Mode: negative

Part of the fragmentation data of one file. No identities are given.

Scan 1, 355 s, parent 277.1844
277.185|100.00% 79.957|16.88%

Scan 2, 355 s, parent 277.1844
277.184|100.00% 79.957|10.05%

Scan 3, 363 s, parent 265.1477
265.148|100.00% 96.960|24.44%

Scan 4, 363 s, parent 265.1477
265.148|100.00% 96.960|26.86%

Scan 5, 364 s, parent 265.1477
265.148|100.00% 96.960|25.42%

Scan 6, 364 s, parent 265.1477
265.148|100.00% 96.960|25.32%

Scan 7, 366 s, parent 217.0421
217.042|100.00%

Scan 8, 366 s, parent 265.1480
265.148|100.00% 96.960|24.07%

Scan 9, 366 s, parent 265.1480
265.148|100.00% 96.960|24.57%

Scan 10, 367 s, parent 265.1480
265.148|100.00% 96.960|23.08%

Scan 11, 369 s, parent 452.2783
452.278|100.00% 255.233|78.66%

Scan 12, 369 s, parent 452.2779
452.278|100.00%
